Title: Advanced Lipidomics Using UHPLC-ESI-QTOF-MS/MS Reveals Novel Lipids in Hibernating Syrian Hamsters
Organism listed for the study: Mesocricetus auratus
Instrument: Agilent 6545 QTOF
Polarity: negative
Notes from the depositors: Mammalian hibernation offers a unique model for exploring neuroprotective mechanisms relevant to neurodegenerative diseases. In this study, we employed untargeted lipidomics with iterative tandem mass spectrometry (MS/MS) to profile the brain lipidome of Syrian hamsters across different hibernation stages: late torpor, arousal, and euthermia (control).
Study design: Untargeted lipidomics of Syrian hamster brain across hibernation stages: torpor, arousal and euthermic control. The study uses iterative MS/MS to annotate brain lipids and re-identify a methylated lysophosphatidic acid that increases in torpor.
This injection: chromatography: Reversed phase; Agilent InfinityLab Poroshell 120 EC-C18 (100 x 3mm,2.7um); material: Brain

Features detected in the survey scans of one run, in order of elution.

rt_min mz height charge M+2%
11.10 890.640 7.0e4 - -
11.11 940.000 1.1e4 - -
11.12 891.643 3.3e4 1 -
11.18 852.616 4.4e3 1 -
11.18 912.638 9.5e3 - -
11.18 836.623 9.0e3 1 -
11.18 902.566 4.3e3 - -
11.18 855.633 4.0e3 - -
11.19 771.619 6.1e4 1 -
11.19 806.592 4.3e4 1 -
11.19 830.636 3.1e4 1 15
11.19 884.607 1.1e4 - -
11.19 930.596 6.1e3 1 25
11.20 913.642 5.1e3 - -
11.20 770.616 1.4e5 - -
11.20 833.611 7.0e4 1 14
11.20 885.611 5.4e3 - -
11.24 882.646 1.0e4 1 -
11.24 910.623 5.7e3 1 -
11.24 862.638 4.8e3 1 -
11.25 796.631 8.4e4 1 12
11.25 859.627 3.3e4 1 15
11.25 832.608 2.6e4 - -
11.25 856.641 2.2e4 1 14
11.25 938.654 5.9e3 1 20
11.27 726.544 2.5e4 1 -
11.28 127.055 4.2e3 - -
11.28 876.623 6.5e3 1 -
11.28 902.639 5.1e3 1 23
11.29 808.547 5.2e3 1 -
11.29 750.544 1.6e4 1 -
11.30 832.547 4.1e3 1 24
11.31 112.986 5.8e3 - -
11.31 644.461 3.9e3 1 96
11.31 650.552 3.2e4 - -
11.31 696.487 5.6e3 1 17
11.31 61.989 4.1e3 - -
11.32 627.534 2.4e5 1 7
11.32 85.008 8.3e3 - -
11.32 724.518 5.1e3 1 -
